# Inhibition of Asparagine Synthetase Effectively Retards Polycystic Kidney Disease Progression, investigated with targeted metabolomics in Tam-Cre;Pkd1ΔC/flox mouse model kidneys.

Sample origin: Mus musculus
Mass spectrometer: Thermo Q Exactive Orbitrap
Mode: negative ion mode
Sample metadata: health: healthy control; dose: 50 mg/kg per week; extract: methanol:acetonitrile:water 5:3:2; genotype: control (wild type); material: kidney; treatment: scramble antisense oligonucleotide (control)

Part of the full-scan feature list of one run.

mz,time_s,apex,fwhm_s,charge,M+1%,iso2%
343.140,108,1.3e5,1,-,-,-
439.234,108,1.0e5,2,-,-,-
275.150,108,9.6e4,2,-,-,-
346.133,108,9.4e4,1,-,-,-
427.234,108,9.3e4,3,-,-,-
379.013,108,8.7e4,1,-,-,-
443.229,108,8.5e4,2,-,-,-
427.197,108,8.3e4,4,-,-,-
287.186,108,6.9e4,4,-,-,-
441.177,108,6.5e4,2,-,-,-
443.193,108,6.4e4,3,-,-,-
453.213,108,6.1e4,1,-,-,-
360.149,108,6.8e5,1,-,-,-
265.075,108,6.5e5,1,-,-,-
359.186,108,6.0e5,1,1,19,-
364.997,108,5.9e5,1,-,-,-
367.049,108,4.9e5,1,-,-,-
214.145,108,4.8e5,2,-,-,-
269.045,108,4.4e5,1,1,17,-
299.198,108,3.6e5,1,-,-,-
445.244,108,2.9e5,2,-,-,-
459.093,108,2.3e5,1,-,-,-
429.177,108,2.2e5,1,-,-,-
299.150,108,1.9e5,2,-,-,-
399.188,108,1.9e5,1,-,-,-
441.249,108,1.6e5,2,-,-,-
165.056,108,1.5e5,1,-,-,-
217.018,108,1.5e5,1,-,-,-
465.198,108,1.5e5,2,-,-,-
285.134,108,1.3e5,2,-,-,-
224.129,108,1.3e5,1,-,-,-
403.161,108,1.3e5,1,-,-,-
285.171,108,1.1e5,4,-,-,-
503.123,108,1.1e5,1,-,-,-
183.103,108,9.4e4,5,-,-,-
426.163,108,9.2e4,2,-,-,-
271.061,108,9.1e4,2,-,-,-
413.218,108,8.9e4,3,-,-,-
273.134,108,8.2e4,6,-,-,-
419.229,108,7.9e4,2,-,-,-
459.224,108,7.7e4,2,-,-,-
82.041,108,6.9e4,22,-,-,-
343.176,108,6.4e4,14,-,-,-
144.923,108,6.3e4,8,-,-,-
393.065,108,4.0e5,1,-,-,-
317.161,108,4.0e5,1,-,-,-
236.096,108,3.1e5,1,-,-,-
229.018,108,2.6e5,1,-,-,-
227.129,108,2.5e5,3,-,-,-
512.269,108,2.5e5,1,-,-,-
417.213,108,2.3e5,3,1,33,-
364.180,108,2.2e5,1,-,-,-
539.251,108,2.2e5,1,-,-,-
292.123,108,1.9e5,1,-,-,-
417.177,108,1.8e5,1,-,-,-
354.102,108,1.8e5,1,-,-,-
375.202,108,1.8e5,2,-,-,-
388.180,108,1.3e5,1,-,-,-
365.233,108,1.2e5,2,-,-,-
389.182,108,1.0e5,5,-,-,-
239.129,108,1.0e5,3,-,-,-
283.155,108,1.0e5,3,-,-,-
390.196,108,8.9e4,1,-,-,-
601.287,108,7.5e4,1,-,-,-
211.098,108,7.4e4,2,-,-,-
267.160,108,7.4e4,3,-,-,-
236.977,108,6.5e4,60,-,-,-
179.071,108,6.5e4,11,-,-,-
385.223,108,6.1e4,4,-,-,-
363.218,108,4.9e5,1,1,21,-
362.164,108,2.5e5,2,-,-,-
483.152,108,1.7e5,1,-,-,-
313.075,108,1.6e5,1,-,-,-
242.070,108,1.3e5,1,-,-,-
437.218,108,9.3e4,1,-,-,-
276.128,108,6.5e4,1,-,-,-
423.203,108,6.4e4,1,-,-,-
392.175,108,6.3e4,2,-,-,-
346.169,109,2.6e5,2,-,-,-
247.072,109,2.4e5,1,-,-,-
245.139,109,2.3e5,2,-,-,-
149.061,109,2.1e5,3,-,-,-
193.087,109,2.0e5,1,-,-,-
269.139,109,1.5e5,3,-,-,-
401.218,109,1.5e5,2,-,-,-
257.139,109,1.4e5,3,-,-,-
607.349,109,9.9e4,2,-,-,-
283.166,109,8.6e4,2,-,-,-
249.078,109,6.7e5,1,2,32,-
301.166,109,5.2e5,1,-,-,-
173.118,109,3.2e5,3,-,-,-
115.076,109,2.8e5,2,-,-,-
329.191,109,2.8e5,1,-,-,-
218.122,109,2.5e5,1,-,-,-
383.026,109,1.9e5,1,-,-,-
380.974,109,1.8e5,1,-,-,-
519.149,109,1.6e5,1,-,-,-
229.054,109,1.2e5,1,-,-,-
281.143,109,1.1e5,2,-,-,-
243.124,109,1.1e5,6,-,-,-
187.098,109,9.9e4,5,-,-,-
299.186,109,9.6e4,4,-,-,-
554.765,109,8.7e4,1,-,-,-
269.151,109,6.4e4,1,-,-,-
379.161,109,6.0e4,1,-,-,-
127.001,109,4.8e5,16,-,-,-
604.300,109,2.6e5,1,2,74,-
379.141,109,2.1e5,1,2,43,-
381.028,109,2.0e5,2,-,-,-
281.139,109,1.6e5,2,-,-,-
302.143,109,1.2e5,2,-,-,-
511.183,109,1.1e5,1,-,-,-
347.186,109,1.0e5,4,-,-,-
256.086,109,9.9e4,1,-,-,-
283.119,109,9.2e4,2,-,-,-
297.171,109,9.2e4,4,-,-,-
425.255,109,8.0e4,2,-,-,-
490.820,109,6.6e4,1,-,-,-
433.114,110,5.1e5,2,1,20,-
380.051,110,1.6e5,4,-,-,-
157.069,110,1.4e5,3,-,-,-
615.339,110,1.4e5,1,-,-,-
759.288,110,1.1e5,2,-,-,-
502.838,110,1.1e5,1,-,-,-
487.650,110,9.3e4,1,-,-,-
93.001,110,9.2e4,4,-,-,-
301.121,110,8.8e4,1,-,-,-
433.244,110,6.9e4,3,-,-,-
431.229,110,5.8e5,2,1,23,-
126.965,110,5.8e5,9,-,-,-
298.156,110,2.1e5,2,-,-,-
313.119,110,1.7e5,2,-,-,-
262.096,110,1.7e5,1,-,-,-
185.082,110,1.4e5,5,-,-,-
279.127,110,1.3e5,4,-,-,-
434.991,110,1.2e5,3,-,-,-
84.046,110,8.0e4,1,-,-,-
235.137,110,7.5e4,1,-,-,-
114.056,110,6.4e4,2,-,-,-
235.101,110,6.4e4,6,-,-,-
351.054,110,5.1e5,1,1,17,-
117.929,110,5.0e5,2,1,10,-
187.134,110,5.0e5,2,1,12,-
229.145,110,5.0e5,2,1,13,-
498.290,110,1.6e5,2,-,-,-
500.657,110,1.2e5,1,2,52,-
395.044,110,1.0e5,1,-,-,-
101.061,110,9.0e4,75,-,-,-
372.185,110,8.4e4,2,-,-,-
403.140,110,8.1e4,1,-,-,-
319.140,110,6.2e4,8,-,-,-
525.665,110,6.0e5,1,2,50,-
160.936,110,4.9e5,4,-,-,-
363.018,110,4.8e5,1,-,-,-
513.665,110,3.2e5,1,2,41,-
300.043,110,2.9e5,3,-,-,-
89.024,110,2.9e5,19,-,-,-
175.080,110,1.7e5,4,-,-,-
537.665,110,1.6e5,1,-,-,-
330.134,110,1.4e5,1,-,-,-
357.014,110,1.0e5,4,-,-,-
351.185,110,7.5e4,1,-,-,-
223.100,110,7.4e4,3,-,-,-
249.153,111,4.8e5,1,-,-,-
101.024,111,1.5e5,24,-,-,-
377.076,111,1.2e5,3,-,-,-
271.119,111,1.1e5,2,-,-,-
421.223,111,1.1e5,2,-,-,-
363.060,111,1.0e5,4,-,-,-
288.164,111,7.0e4,1,-,-,-
231.087,111,6.7e4,8,-,-,-
407.208,111,6.6e4,2,-,-,-
300.102,111,6.8e5,6,1,25,-
286.083,111,6.2e5,5,-,-,-
194.906,111,2.5e5,4,-,-,-
423.239,111,1.7e5,2,-,-,-
377.022,111,1.7e5,4,-,-,-
317.124,111,1.4e5,3,-,-,-
409.223,111,1.2e5,1,-,-,-
459.166,111,1.1e5,1,-,-,-
355.029,111,8.8e4,2,-,-,-
381.048,111,8.2e4,3,-,-,-
313.148,111,7.7e4,2,-,-,-
199.098,111,6.4e4,5,-,-,-
489.238,111,6.2e4,1,-,-,-
357.155,111,6.8e5,1,1,17,-
221.067,111,6.5e5,6,-,-,-
302.073,111,5.9e5,6,-,-,-
343.140,111,4.8e5,2,1,18,-
78.919,111,4.5e5,3,-,-,-
501.665,111,3.9e5,1,2,34,-
449.150,111,2.3e5,1,-,-,-
340.002,111,2.2e5,4,-,-,-
353.032,111,1.6e5,4,-,-,-
426.968,111,1.5e5,1,-,-,-
281.088,111,1.3e5,5,-,-,-
325.148,111,9.4e4,2,-,-,-
445.138,111,9.3e4,4,-,-,-
416.980,111,9.1e4,4,-,-,-
223.101,111,8.9e4,2,-,-,-
341.000,111,8.8e4,4,-,-,-
407.193,111,6.0e4,1,-,-,-
447.134,111,7.6e5,1,1,18,-
300.098,111,6.6e5,6,1,25,5
345.050,111,2.4e5,9,-,-,-
267.073,111,2.0e5,5,-,-,-
276.054,111,1.8e5,4,-,-,-
313.129,111,1.6e5,2,-,-,-
283.110,111,1.1e5,1,-,-,-
257.103,111,1.0e5,4,-,-,-
241.108,111,9.7e4,3,-,-,-
333.111,111,8.3e4,2,-,-,-
146.966,111,8.0e4,4,-,-,-
373.150,111,7.1e4,2,-,-,-
337.009,111,6.4e4,4,-,-,-
514.673,112,3.6e5,1,2,46,-
121.030,112,3.2e5,4,-,-,-
159.939,112,1.5e5,8,-,-,-
307.065,112,1.1e5,4,-,-,-
273.153,112,7.2e4,2,-,-,-
222.067,112,7.2e4,5,-,-,-
278.051,112,6.5e4,5,-,-,-
342.000,112,6.3e4,4,-,-,-
383.010,112,6.0e4,6,-,-,-
127.001,112,6.0e5,8,-,-,-
115.040,112,1.4e5,31,-,-,-
259.155,112,9.5e4,3,-,-,-
161.936,112,6.2e4,7,-,-,-
443.141,112,6.5e5,5,1,19,-
117.929,112,6.1e5,5,-,-,-
160.936,112,4.6e5,6,-,-,-
412.966,112,3.3e5,1,-,-,-
327.164,112,1.6e5,2,-,-,-
368.977,112,1.5e5,1,-,-,-
230.122,112,7.6e4,2,-,-,-
301.096,113,5.8e5,6,-,-,-
121.030,113,4.2e5,2,1,9,-
237.117,113,1.3e5,2,-,-,-
326.122,113,9.0e4,3,-,-,-
287.169,113,6.4e4,2,-,-,-
392.211,113,6.2e4,2,-,-,-
146.025,113,3.9e5,2,1,8,-
436.283,113,2.1e5,5,1,22,-
591.354,113,1.4e5,1,-,-,-
321.081,113,1.1e5,5,-,-,-
113.061,113,8.6e4,7,-,-,-
321.156,113,8.5e4,3,-,-,-
325.166,113,7.2e4,2,-,-,-
103.040,113,6.7e4,10,-,-,-
293.143,113,5.3e5,1,1,12,45
293.179,113,1.6e5,3,-,-,-
211.134,113,1.2e5,3,-,-,-
573.292,113,1.1e5,1,-,-,-
94.981,113,8.9e4,10,-,-,-
470.261,113,6.5e4,4,-,-,-
78.919,113,4.2e5,2,-,-,-
285.117,113,2.3e5,1,-,-,-
135.045,113,1.4e5,3,-,-,-
261.026,113,9.8e4,5,-,-,-
343.158,113,7.7e4,2,-,-,-
240.160,113,7.2e4,1,-,-,-
263.169,113,7.0e4,1,-,-,-
632.318,113,6.3e4,1,-,-,-
201.113,114,2.4e5,2,-,-,-
201.150,114,2.1e5,2,-,-,-
341.179,114,1.3e5,4,-,-,-
310.164,114,9.5e4,2,-,-,-
353.179,114,8.8e4,2,-,-,-
636.261,114,8.7e4,2,-,-,-
264.158,114,7.3e4,1,-,-,-
71.014,114,6.6e4,71,-,-,-
267.124,114,6.6e4,4,-,-,-
421.148,114,6.2e4,4,-,-,-
453.234,114,6.2e4,1,-,-,-
580.326,114,6.2e4,2,-,-,-
185.118,114,4.3e5,2,-,-,-
482.261,114,2.7e5,2,-,-,-
305.033,114,2.1e5,7,-,-,-
342.101,114,1.4e5,2,-,-,-
515.681,114,1.4e5,2,-,-,-
403.234,114,1.3e5,2,-,-,-
359.171,114,1.1e5,5,-,-,-
156.991,114,8.9e4,11,-,-,-
324.179,114,8.8e4,1,-,-,-
193.087,114,8.1e4,3,-,-,-
335.171,114,7.8e4,2,-,-,-
418.227,114,7.6e4,2,-,-,-
540.331,114,7.4e4,2,-,-,-
255.010,114,7.0e4,1,-,-,-
449.129,114,6.9e4,5,-,-,-
197.118,114,6.9e4,2,-,-,-
115.004,114,6.1e4,16,-,-,-
526.351,114,2.5e5,2,1,19,-
283.137,114,2.2e5,1,-,-,-
356.190,114,1.4e5,1,-,-,-
304.213,114,1.4e5,1,-,-,-
349.187,114,1.0e5,2,-,-,-
290.197,114,1.0e5,1,-,-,-
329.234,114,9.5e4,2,-,-,-
309.171,114,7.3e4,2,-,-,-
540.367,114,4.3e5,3,1,27,-
182.989,114,2.3e5,5,-,-,-
246.153,114,1.6e5,1,-,-,-
385.229,114,9.0e4,2,-,-,-
357.174,114,6.3e4,1,-,-,-
534.985,115,2.1e5,1,-,-,-
225.062,115,1.9e5,2,-,-,-
661.366,115,1.8e5,2,1,37,-
313.114,115,1.4e5,8,-,-,-
301.129,115,1.0e5,4,-,-,-
69.296,115,1.0e5,1,-,-,-
142.020,115,7.3e4,11,-,-,-
442.993,115,6.4e4,1,-,-,-
161.100,115,6.5e5,5,1,12,-
165.041,115,5.4e5,1,-,-,-
289.184,115,4.8e5,2,1,28,-
283.104,115,4.6e5,9,1,14,-
309.153,115,3.4e5,2,-,-,-
345.172,115,3.0e5,2,-,-,-
358.206,115,1.7e5,1,1,35,-
555.376,115,1.6e5,1,-,-,-
641.091,115,9.9e4,14,-,-,-
355.195,115,9.4e4,2,-,-,-
520.268,115,9.2e4,2,-,-,-
685.457,115,6.2e4,1,-,-,-
253.051,115,5.9e5,2,1,15,-
263.165,115,2.9e5,1,-,-,-
307.159,115,2.3e5,1,-,-,-
515.290,115,7.4e4,1,-,-,-
205.107,115,7.4e4,9,-,-,-
604.362,115,6.1e4,2,-,-,-
595.289,115,4.8e5,2,1,36,-
377.110,115,3.8e5,2,-,-,-
643.289,115,3.7e5,2,1,36,-
568.362,115,3.7e5,4,1,31,-
544.268,115,3.3e5,2,1,33,-
581.241,115,2.0e5,1,-,-,-
479.301,115,1.7e5,1,-,-,-
253.093,115,1.5e5,9,-,-,-
255.066,115,1.4e5,1,-,-,-
397.078,115,1.2e5,1,-,-,-
568.268,115,1.1e5,1,-,-,-
414.232,115,9.9e4,1,-,-,-
68.810,115,9.4e4,1,-,-,-
444.243,115,8.8e4,2,-,-,-
365.140,115,8.7e4,1,-,-,-
237.098,116,7.6e5,9,-,-,-
359.065,116,4.2e5,8,1,17,14
587.307,116,3.7e5,1,1,36,-
365.073,116,3.3e5,1,-,-,-
266.148,116,3.1e5,1,-,-,-
244.138,116,3.1e5,3,-,-,-
239.067,116,3.1e5,1,-,-,-
79.957,116,2.5e5,3,-,-,-
216.854,116,2.0e5,4,-,-,-
249.150,116,1.8e5,1,-,-,-
649.330,116,1.6e5,1,-,-,-
283.061,116,1.5e5,1,-,-,-
333.135,116,1.5e5,1,-,-,-
66.287,116,1.4e5,1,-,-,-
161.914,116,1.3e5,6,-,-,-
254.176,116,9.9e4,2,-,-,-
531.285,116,9.9e4,1,-,-,-
79.958,116,8.7e4,3,-,-,-
183.012,116,8.5e4,1,-,-,-
310.156,116,7.6e4,2,-,-,-
223.028,116,7.1e4,2,-,-,-
327.145,116,6.5e4,6,-,-,-
385.187,116,6.1e4,8,-,-,-
127.040,116,6.0e4,3,-,-,-
78.919,116,4.8e5,10,-,-,-
389.237,116,7.1e4,4,-,-,-
144.045,116,5.3e5,2,-,-,-
321.174,116,5.0e5,2,-,-,-
253.145,116,4.1e5,2,-,-,-
391.125,116,3.7e5,2,-,-,-
462.299,116,2.5e5,3,-,-,-
373.203,116,1.5e5,2,-,-,-
208.105,116,1.5e5,5,-,-,-
239.092,116,1.1e5,2,-,-,-
209.155,116,9.9e4,1,-,-,-
699.473,116,6.6e4,2,-,-,-
571.289,117,5.9e5,1,1,38,-
243.160,117,4.9e5,2,-,-,-
323.169,117,3.9e5,2,1,15,-
129.092,117,3.3e5,5,-,-,-
417.228,117,3.3e5,1,-,-,-
359.187,117,1.9e5,3,-,-,-
321.211,117,1.4e5,2,-,-,-
270.208,117,9.8e4,2,-,-,-
72.800,117,9.8e4,1,-,-,-
583.407,117,8.8e4,1,-,-,-
331.176,117,6.7e4,15,-,-,-
529.305,117,6.6e4,2,-,-,-
507.273,117,2.5e5,2,-,-,-
675.382,117,2.2e5,2,1,57,-
621.305,117,2.1e5,1,-,-,-
379.156,117,1.7e5,1,-,-,-
223.125,117,1.3e5,8,-,-,-
603.376,117,1.1e5,1,-,-,-
